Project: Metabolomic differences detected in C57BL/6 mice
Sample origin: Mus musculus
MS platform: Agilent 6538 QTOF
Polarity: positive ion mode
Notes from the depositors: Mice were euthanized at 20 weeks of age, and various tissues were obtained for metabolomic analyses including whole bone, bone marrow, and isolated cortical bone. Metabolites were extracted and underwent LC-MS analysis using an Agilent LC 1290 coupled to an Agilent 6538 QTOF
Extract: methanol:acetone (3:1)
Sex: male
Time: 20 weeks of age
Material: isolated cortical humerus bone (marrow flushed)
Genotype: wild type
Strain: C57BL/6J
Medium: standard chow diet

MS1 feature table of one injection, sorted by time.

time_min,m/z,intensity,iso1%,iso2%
9.49,166.133,3.0e3,-,-
9.49,241.877,1.9e3,-,-
9.51,152.901,1.7e3,-,-
9.56,248.893,2.0e3,-,-
9.56,245.095,1.6e3,-,-
9.56,200.852,1.6e3,-,-
9.56,226.158,1.6e3,-,-
9.61,172.861,1.8e3,-,-
9.63,324.886,1.2e3,-,-
9.65,160.982,3.6e3,-,-
9.65,214.136,2.9e3,-,-
9.65,213.886,2.4e3,-,-
9.65,220.860,1.6e3,-,-
9.67,185.095,1.3e3,-,-
9.70,200.852,1.9e3,-,-
9.70,186.105,1.6e3,-,-
9.72,158.959,1.4e3,-,-
9.72,193.923,1.3e3,-,-
9.74,108.957,5.4e3,-,-
9.74,645.690,1.4e3,-,-
9.76,186.100,1.6e3,-,-
9.81,139.104,1.8e3,-,-
9.81,161.106,1.3e3,-,-
9.83,126.965,4.6e3,-,-
9.83,285.276,1.3e3,-,-
9.86,197.891,1.5e3,-,-
9.88,120.964,4.0e3,-,-
9.92,166.133,2.0e3,-,-
9.92,198.121,1.4e3,-,-
9.92,161.977,1.3e3,-,-
9.92,174.874,1.3e3,-,-
9.97,217.097,5.2e3,-,-
9.97,120.968,4.3e3,-,-
9.97,111.943,3.4e3,-,-
9.97,157.891,1.4e3,-,-
9.97,161.101,1.3e3,-,-
9.97,245.095,1.3e3,-,-
9.99,217.103,5.2e3,-,-
9.99,172.856,1.4e3,-,-
10.01,161.981,1.4e3,-,-
10.04,126.089,1.3e3,-,-
10.06,204.884,2.5e3,-,-
10.08,288.918,1.8e3,-,-
10.08,158.959,1.4e3,-,-
10.08,111.073,1.3e3,-,-
10.10,132.899,1.4e3,-,-
10.13,161.106,1.3e3,-,-
10.17,139.104,2.6e3,-,-
10.17,241.882,1.7e3,-,-
10.24,132.075,2.8e3,-,-
10.29,305.148,1.7e3,-,-
10.31,241.877,1.9e3,-,-
10.31,198.125,1.4e3,-,-
10.33,116.970,1.2e3,-,-
10.33,220.880,1.2e3,-,-
10.35,126.961,3.8e3,-,-
10.35,141.957,3.4e3,-,-
10.35,172.856,1.4e3,-,-
10.35,246.857,1.3e3,-,-
10.40,231.905,3.4e3,-,-
10.40,205.905,3.2e3,-,-
10.40,111.940,3.1e3,-,-
10.40,213.886,2.0e3,-,-
10.40,161.101,1.4e3,-,-
10.40,133.072,1.4e3,-,-
10.42,120.964,2.9e3,-,-
10.42,112.109,1.4e3,-,-
10.45,197.910,1.2e3,-,-
10.47,140.911,1.3e3,-,-
10.49,217.097,3.8e3,-,-
10.49,204.884,2.6e3,-,-
10.49,172.861,1.4e3,-,-
10.49,243.936,1.3e3,-,-
10.51,267.113,1.4e3,-,-
10.54,229.080,1.4e3,-,-
10.56,108.961,3.7e3,-,-
10.56,128.956,1.6e3,-,-
10.56,193.159,1.2e3,-,-
10.58,318.871,1.4e3,-,-
10.60,120.968,3.7e3,-,-
10.60,104.954,1.4e3,-,-
10.63,113.105,1.4e3,-,-
10.67,285.271,1.6e3,-,-
10.70,305.154,2.3e3,-,-
10.70,139.104,2.0e3,-,-
10.72,413.261,1.4e3,-,-
10.74,194.932,1.4e3,-,-
10.76,566.805,1.3e3,-,-
10.79,214.910,4.5e3,-,-
10.81,166.133,1.8e3,-,-
10.83,198.121,1.2e3,-,-
10.85,126.961,3.3e3,-,-
10.85,213.881,1.6e3,-,-
10.88,130.084,1.8e3,-,-
10.88,259.108,1.3e3,-,-
10.88,282.902,1.3e3,-,-
10.92,148.110,2.2e3,-,-
10.94,136.927,8.1e3,-,-
10.94,140.915,1.7e3,-,-
10.94,241.877,1.4e3,-,-
